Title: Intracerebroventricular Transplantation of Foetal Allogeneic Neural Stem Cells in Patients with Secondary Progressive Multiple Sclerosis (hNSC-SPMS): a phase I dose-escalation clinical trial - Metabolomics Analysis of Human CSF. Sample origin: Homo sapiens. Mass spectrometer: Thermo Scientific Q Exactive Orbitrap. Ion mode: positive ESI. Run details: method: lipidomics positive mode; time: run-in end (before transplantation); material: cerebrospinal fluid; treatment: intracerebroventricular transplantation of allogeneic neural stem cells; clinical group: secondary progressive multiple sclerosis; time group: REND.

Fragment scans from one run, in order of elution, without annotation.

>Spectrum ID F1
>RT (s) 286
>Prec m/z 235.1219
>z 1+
|| Mass || rel_int ||
|| 113.0906 || 127 ||
|| 118.1229 || 999 ||
|| 132.9802 || 185 ||
|| 145.1865 || 120 ||
|| 150.9898 || 202 ||
|| 193.0134 || 147 ||

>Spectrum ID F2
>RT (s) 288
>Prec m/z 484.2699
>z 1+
|| Mass || rel_int ||
|| 115.0059 || 188 ||
|| 117.1347 || 184 ||
|| 135.0806 || 369 ||
|| 209.1181 || 999 ||
|| 409.8013 || 231 ||

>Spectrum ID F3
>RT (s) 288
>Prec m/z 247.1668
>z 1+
|| Mass || rel_int ||
|| 57.9981 || 51 ||
|| 68.9436 || 40 ||
|| 90.9500 || 46 ||
|| 104.8913 || 47 ||
|| 104.9928 || 364 ||
|| 121.9938 || 55 ||
|| 124.0871 || 999 ||
|| 140.0040 || 102 ||
|| 182.0507 || 133 ||
|| 205.0047 || 98 ||
|| 205.9885 || 243 ||

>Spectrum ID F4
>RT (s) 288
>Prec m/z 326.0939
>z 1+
|| Mass || rel_int ||
|| 56.9303 || 376 ||
|| 92.9176 || 402 ||
|| 207.8555 || 558 ||
|| 261.0293 || 999 ||

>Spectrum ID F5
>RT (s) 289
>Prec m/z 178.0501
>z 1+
|| Mass || rel_int ||
|| 67.9372 || 392 ||
|| 85.9302 || 377 ||
|| 87.0730 || 438 ||
|| 153.9674 || 999 ||

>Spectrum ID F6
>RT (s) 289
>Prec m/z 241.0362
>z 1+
|| Mass || rel_int ||
|| 98.9757 || 762 ||
|| 116.9859 || 762 ||
|| 134.9966 || 960 ||
|| 135.0329 || 175 ||
|| 139.0559 || 114 ||
|| 140.0020 || 115 ||
|| 153.0070 || 391 ||
|| 158.0122 || 541 ||
|| 158.9727 || 325 ||
|| 176.0229 || 145 ||
|| 176.9829 || 999 ||
|| 177.0433 || 133 ||
|| 223.0645 || 235 ||
|| 225.0422 || 619 ||

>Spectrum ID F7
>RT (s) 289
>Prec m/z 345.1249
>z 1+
|| Mass || rel_int ||
|| 52.9158 || 650 ||
|| 56.0166 || 522 ||
|| 56.0370 || 530 ||
|| 104.9925 || 861 ||
|| 261.0304 || 999 ||

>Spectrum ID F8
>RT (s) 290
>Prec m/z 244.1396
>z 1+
|| Mass || rel_int ||
|| 59.0700 || 44 ||
|| 101.0089 || 80 ||
|| 119.0192 || 952 ||
|| 131.8442 || 52 ||
|| 137.0296 || 669 ||
|| 142.0351 || 740 ||
|| 160.0457 || 332 ||
|| 161.0658 || 999 ||
|| 179.0763 || 775 ||
|| 184.0809 || 56 ||
|| 218.9732 || 55 ||

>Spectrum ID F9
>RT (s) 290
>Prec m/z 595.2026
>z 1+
|| Mass || rel_int ||
|| 50.8272 || 263 ||
|| 51.0519 || 225 ||
|| 58.1040 || 349 ||
|| 59.0612 || 999 ||
|| 88.9832 || 290 ||
|| 129.4535 || 309 ||
|| 143.7443 || 364 ||

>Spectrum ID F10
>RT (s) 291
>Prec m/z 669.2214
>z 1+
|| Mass || rel_int ||
|| 59.0612 || 999 ||
|| 75.0059 || 261 ||
|| 201.7871 || 281 ||
|| 210.8685 || 271 ||
|| 351.8490 || 260 ||
|| 454.9012 || 280 ||
|| 508.0963 || 272 ||
|| 542.2481 || 272 ||

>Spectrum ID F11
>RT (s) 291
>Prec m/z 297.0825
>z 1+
|| Mass || rel_int ||
|| 73.0477 || 108 ||
|| 91.0578 || 336 ||
|| 100.0086 || 100 ||
|| 122.9124 || 92 ||
|| 158.9486 || 94 ||
|| 225.0430 || 163 ||
|| 243.0221 || 97 ||
|| 256.2651 || 127 ||
|| 259.3218 || 102 ||
|| 266.9987 || 262 ||
|| 281.0514 || 386 ||
|| 283.0299 || 999 ||

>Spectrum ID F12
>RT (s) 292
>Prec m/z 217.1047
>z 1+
|| Mass || rel_int ||
|| 59.0393 || 81 ||
|| 185.2367 || 94 ||
|| 191.0180 || 109 ||
|| 217.1044 || 999 ||

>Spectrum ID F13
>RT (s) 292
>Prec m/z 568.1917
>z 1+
|| Mass || rel_int ||
|| 63.7059 || 632 ||
|| 65.5233 || 589 ||
|| 66.5980 || 596 ||
|| 95.8413 || 707 ||
|| 157.6559 || 704 ||
|| 159.8775 || 766 ||
|| 197.2359 || 728 ||
|| 304.2919 || 999 ||

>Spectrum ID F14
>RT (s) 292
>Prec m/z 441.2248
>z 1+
|| Mass || rel_int ||
|| 219.8059 || 837 ||
|| 228.1660 || 999 ||
|| 389.7840 || 901 ||

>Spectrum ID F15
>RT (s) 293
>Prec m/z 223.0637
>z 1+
|| Mass || rel_int ||
|| 69.6607 || 97 ||
|| 84.5959 || 104 ||
|| 112.6722 || 124 ||
|| 155.8151 || 125 ||
|| 205.1339 || 118 ||
|| 223.0638 || 999 ||

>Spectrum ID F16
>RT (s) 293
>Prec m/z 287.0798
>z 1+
|| Mass || rel_int ||
|| 55.2653 || 759 ||
|| 74.0376 || 939 ||
|| 74.3777 || 819 ||
|| 118.9749 || 939 ||
|| 129.4232 || 953 ||
|| 192.3296 || 999 ||

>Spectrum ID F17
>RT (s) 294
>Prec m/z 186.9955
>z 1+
|| Mass || rel_int ||
|| 67.0136 || 80 ||
|| 104.9928 || 999 ||
|| 136.8301 || 91 ||
|| 145.0971 || 266 ||

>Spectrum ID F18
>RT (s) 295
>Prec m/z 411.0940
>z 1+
|| Mass || rel_int ||
|| 55.0928 || 656 ||
|| 58.0322 || 679 ||
|| 59.2148 || 765 ||
|| 59.5692 || 774 ||
|| 79.6508 || 888 ||
|| 114.7677 || 824 ||
|| 147.0734 || 999 ||
|| 149.2831 || 818 ||
|| 155.6760 || 808 ||
|| 279.0622 || 841 ||

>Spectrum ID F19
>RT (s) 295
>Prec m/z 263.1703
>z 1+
|| Mass || rel_int ||
|| 62.0075 || 82 ||
|| 83.9467 || 107 ||
|| 119.0190 || 820 ||
|| 137.0295 || 668 ||
|| 150.0191 || 120 ||
|| 161.0659 || 999 ||
|| 179.0764 || 793 ||

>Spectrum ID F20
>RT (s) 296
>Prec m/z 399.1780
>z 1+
|| Mass || rel_int ||
|| 62.1546 || 722 ||
|| 69.4159 || 901 ||
|| 87.5808 || 812 ||
|| 153.7793 || 871 ||
|| 173.3644 || 999 ||
|| 334.2148 || 989 ||

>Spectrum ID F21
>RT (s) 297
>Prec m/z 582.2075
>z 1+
|| Mass || rel_int ||
|| 54.0555 || 677 ||
|| 74.1089 || 837 ||
|| 92.0178 || 836 ||
|| 223.9301 || 787 ||
|| 242.7633 || 999 ||
|| 308.0187 || 884 ||

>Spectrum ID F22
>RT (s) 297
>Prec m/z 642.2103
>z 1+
|| Mass || rel_int ||
|| 57.4958 || 681 ||
|| 58.3770 || 702 ||
|| 68.6947 || 916 ||
|| 72.2485 || 755 ||
|| 89.2856 || 931 ||
|| 92.1562 || 980 ||
|| 109.6493 || 753 ||
|| 133.5986 || 999 ||
|| 137.2060 || 864 ||
|| 165.8190 || 820 ||
|| 411.7413 || 939 ||

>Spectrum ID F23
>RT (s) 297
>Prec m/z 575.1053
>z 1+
|| Mass || rel_int ||
|| 64.9286 || 911 ||
|| 110.8735 || 859 ||
|| 171.0696 || 934 ||
|| 202.2164 || 893 ||
|| 304.1834 || 999 ||

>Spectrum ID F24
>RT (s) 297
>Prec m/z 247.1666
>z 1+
|| Mass || rel_int ||
|| 58.0197 || 121 ||
|| 98.1009 || 132 ||
|| 104.9924 || 311 ||
|| 124.0870 || 999 ||
|| 189.9928 || 160 ||

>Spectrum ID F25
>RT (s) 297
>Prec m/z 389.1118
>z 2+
|| Mass || rel_int ||
|| 71.3310 || 822 ||
|| 84.1372 || 615 ||
|| 110.5872 || 728 ||
|| 147.8676 || 583 ||
|| 225.0434 || 999 ||
|| 255.4402 || 706 ||
|| 273.4070 || 737 ||
|| 299.0639 || 934 ||
|| 372.1126 || 785 ||

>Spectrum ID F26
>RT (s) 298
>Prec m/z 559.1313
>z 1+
|| Mass || rel_int ||
|| 65.7879 || 546 ||
|| 67.6191 || 513 ||
|| 79.7597 || 539 ||
|| 86.8094 || 535 ||
|| 156.8582 || 666 ||
|| 427.3017 || 674 ||
|| 559.1297 || 999 ||

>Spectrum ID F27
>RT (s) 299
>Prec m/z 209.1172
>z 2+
|| Mass || rel_int ||
|| 84.4940 || 29 ||
|| 85.9674 || 30 ||
|| 104.0580 || 32 ||
|| 135.0806 || 305 ||
|| 149.0234 || 101 ||
|| 149.0449 || 85 ||
|| 159.7855 || 31 ||
|| 167.0554 || 999 ||
|| 169.0346 || 46 ||
|| 185.4898 || 32 ||
|| 201.3000 || 35 ||
|| 219.0992 || 31 ||

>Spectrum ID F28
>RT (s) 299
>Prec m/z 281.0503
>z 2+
|| Mass || rel_int ||
|| 50.6031 || 108 ||
|| 65.3410 || 137 ||
|| 78.2145 || 123 ||
|| 82.7202 || 165 ||
|| 117.7769 || 132 ||
|| 132.9013 || 147 ||
|| 147.6032 || 170 ||
|| 165.5171 || 163 ||
|| 230.8748 || 142 ||
|| 255.2093 || 166 ||
|| 283.0309 || 277 ||
|| 299.0612 || 999 ||
|| 301.2117 || 148 ||

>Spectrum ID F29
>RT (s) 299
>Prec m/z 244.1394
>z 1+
|| Mass || rel_int ||
|| 59.8942 || 53 ||
|| 72.8756 || 58 ||
|| 101.0091 || 102 ||
|| 119.0192 || 999 ||
|| 137.0293 || 591 ||
|| 142.0350 || 572 ||
|| 160.0453 || 348 ||
|| 161.0658 || 777 ||
|| 179.0763 || 838 ||

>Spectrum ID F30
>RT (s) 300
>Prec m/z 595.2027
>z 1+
|| Mass || rel_int ||
|| 59.0611 || 999 ||
|| 68.8818 || 371 ||
|| 172.0008 || 444 ||
|| 294.1490 || 436 ||
|| 386.1102 || 455 ||
|| 533.6115 || 440 ||
|| 577.8760 || 443 ||

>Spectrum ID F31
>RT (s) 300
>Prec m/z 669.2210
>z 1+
|| Mass || rel_int ||
|| 59.0613 || 999 ||
|| 59.9015 || 398 ||
|| 84.0497 || 347 ||
|| 190.0533 || 467 ||

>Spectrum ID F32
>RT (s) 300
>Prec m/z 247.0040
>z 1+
|| Mass || rel_int ||
|| 53.5345 || 176 ||
|| 72.7466 || 170 ||
|| 85.9423 || 181 ||
|| 91.3350 || 206 ||
|| 104.9924 || 634 ||
|| 124.0873 || 999 ||

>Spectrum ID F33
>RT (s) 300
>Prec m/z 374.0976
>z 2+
|| Mass || rel_int ||
|| 52.2766 || 239 ||
|| 71.0560 || 274 ||
|| 75.1911 || 264 ||
|| 76.7943 || 260 ||
|| 91.0579 || 999 ||
|| 92.0575 || 286 ||
|| 93.0548 || 324 ||
|| 106.6741 || 281 ||
|| 117.8423 || 246 ||
|| 137.1973 || 304 ||
|| 158.8811 || 242 ||
|| 159.6209 || 244 ||
|| 287.0106 || 329 ||
|| 288.0069 || 473 ||
